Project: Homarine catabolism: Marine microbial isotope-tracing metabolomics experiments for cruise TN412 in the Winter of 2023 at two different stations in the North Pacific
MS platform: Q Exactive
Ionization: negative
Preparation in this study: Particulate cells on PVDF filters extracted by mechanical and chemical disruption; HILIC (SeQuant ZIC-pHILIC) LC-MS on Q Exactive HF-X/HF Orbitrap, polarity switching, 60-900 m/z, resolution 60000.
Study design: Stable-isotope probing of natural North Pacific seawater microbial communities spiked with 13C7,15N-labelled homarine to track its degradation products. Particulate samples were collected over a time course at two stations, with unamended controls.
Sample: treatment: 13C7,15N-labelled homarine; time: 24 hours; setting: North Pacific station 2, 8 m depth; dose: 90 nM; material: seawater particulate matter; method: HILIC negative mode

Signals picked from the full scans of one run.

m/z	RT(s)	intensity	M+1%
80.916	400	5.3e4	-
218.104	400	5.0e4	-
172.070	400	4.0e4	-
294.904	401	1.4e5	-
239.105	401	6.1e4	-
159.030	401	6.0e4	-
151.050	401	5.3e4	-
93.019	401	5.1e4	-
229.084	401	4.5e4	-
134.046	401	4.0e4	-
400.868	402	1.1e5	-
78.918	402	4.4e4	-
144.056	403	2.4e5	-
87.008	403	6.6e4	-
143.035	403	6.0e4	-
116.034	403	5.0e4	-
95.024	404	3.9e5	-
90.009	404	3.6e5	-
138.066	404	3.0e5	-
93.008	404	3.0e5	-
175.062	404	2.9e5	-
107.024	404	2.9e5	-
96.056	404	2.5e5	-
108.019	404	2.4e5	-
108.056	404	2.3e5	-
189.078	404	2.3e5	-
69.008	404	2.2e5	-
89.013	404	2.1e5	-
116.024	404	2.0e5	-
119.024	404	1.6e5	-
146.035	404	1.4e5	-
113.034	404	1.4e5	-
161.046	404	1.4e5	-
73.016	404	1.4e5	-
137.035	404	1.4e5	-
160.051	404	1.3e5	-
133.040	404	1.3e5	-
98.035	404	1.3e5	-
100.039	404	1.3e5	-
76.003	404	1.2e5	-
120.019	404	1.1e5	-
152.046	404	1.1e5	-
133.059	404	1.1e5	-
123.066	404	1.1e5	-
123.019	404	1.1e5	-
142.040	404	1.1e5	-
158.071	404	1.0e5	-
84.019	404	1.0e5	-
122.071	404	9.0e4	-
150.030	404	8.8e4	-
158.046	404	8.5e4	-
79.029	404	8.4e4	-
137.046	404	7.9e4	-
117.045	404	7.6e4	-
228.089	404	7.3e4	-
147.030	404	7.2e4	-
110.024	404	6.9e4	-
112.050	404	6.6e4	-
147.055	404	5.7e4	-
112.039	404	5.7e4	-
155.035	404	5.5e4	-
158.035	404	5.0e4	-
100.998	404	4.6e4	-
135.019	404	4.2e4	-
76.969	406	4.0e5	-
90.027	410	1.1e5	-
78.966	410	4.2e4	-
93.045	412	6.6e4	-
131.043	412	5.7e4	-
155.035	413	5.1e4	-
132.019	413	4.0e4	-
146.965	414	1.1e5	-
79.956	414	7.9e4	-
211.911	414	5.7e4	-
148.112	414	4.5e4	-
471.943	415	4.4e4	-
101.023	416	4.5e4	-
61.028	418	5.0e4	-
100.984	419	4.3e5	-
134.059	419	4.3e4	-
115.075	420	1.8e5	-
61.027	420	7.3e4	-
337.906	420	4.5e4	-
76.969	422	4.2e5	-
61.115	423	1.7e5	-
214.081	423	1.5e5	-
334.896	423	1.2e5	-
77.968	423	4.7e4	-
61.017	425	2.7e5	-
116.927	425	1.3e5	-
440.860	425	5.4e4	-
74.993	426	1.5e5	-
246.930	430	4.7e4	-
347.886	430	4.6e4	-
110.024	431	5.6e4	-
61.005	431	5.1e4	-
81.045	432	4.0e5	-
167.057	432	1.4e5	-
158.071	432	6.8e4	-
61.036	432	5.8e4	-
